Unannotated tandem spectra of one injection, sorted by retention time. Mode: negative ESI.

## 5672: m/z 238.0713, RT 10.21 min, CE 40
238.072 | 676
194.082 | 999
126.905 | 896
121.029 | 128
112.986 | 118
106.961 | 108
102.957 | 242
100.122 | 111
97.030 | 158

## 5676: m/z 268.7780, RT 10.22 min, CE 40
268.778 | 205
126.905 | 999

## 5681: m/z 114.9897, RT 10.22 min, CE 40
113.003 | 24
112.986 | 65
84.991 | 31
69.999 | 29
68.996 | 999

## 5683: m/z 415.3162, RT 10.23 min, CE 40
184.984 | 104
134.987 | 39
112.986 | 36
102.057 | 44
84.991 | 999
68.996 | 53

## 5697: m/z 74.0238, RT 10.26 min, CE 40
74.024 | 999
72.017 | 76
56.013 | 45

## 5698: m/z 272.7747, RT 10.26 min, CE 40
272.775 | 188
270.777 | 189
126.905 | 999
59.014 | 22

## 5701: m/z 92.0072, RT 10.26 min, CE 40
84.013 | 864
75.658 | 999
75.180 | 966
67.366 | 872
57.232 | 815
55.882 | 852

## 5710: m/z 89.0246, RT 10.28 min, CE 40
89.025 | 999
87.009 | 32
73.595 | 19
71.014 | 19
53.665 | 18
52.603 | 20

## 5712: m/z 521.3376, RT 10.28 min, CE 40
345.227 | 30
319.281 | 33
312.235 | 26
245.248 | 33
219.064 | 46
218.061 | 53
201.055 | 60
156.006 | 60
152.996 | 107
142.018 | 257
141.014 | 29
112.986 | 999
78.959 | 520
68.996 | 32
61.020 | 322
60.017 | 48
56.939 | 24

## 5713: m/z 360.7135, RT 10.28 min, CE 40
360.714 | 184
126.905 | 999
112.985 | 28

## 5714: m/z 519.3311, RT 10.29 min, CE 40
471.019 | 35
348.881 | 34
319.277 | 35
219.063 | 38
171.795 | 33
156.005 | 49
152.996 | 63
142.018 | 194
112.986 | 999
81.875 | 30
78.959 | 465
68.996 | 42
61.020 | 253
60.017 | 52

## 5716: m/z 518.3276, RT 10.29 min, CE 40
469.079 | 96
328.366 | 91
312.030 | 90
274.286 | 90
218.060 | 112
200.052 | 110
156.006 | 179
142.018 | 369
112.985 | 102
110.895 | 78
78.959 | 999
68.996 | 123
61.020 | 451
60.017 | 103

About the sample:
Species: Caenorhabditis elegans
This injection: fraction: 4.5-5 min; method: negative mode; treatment: heat shock; fractionation: fraction 4.5-5 min
Dataset: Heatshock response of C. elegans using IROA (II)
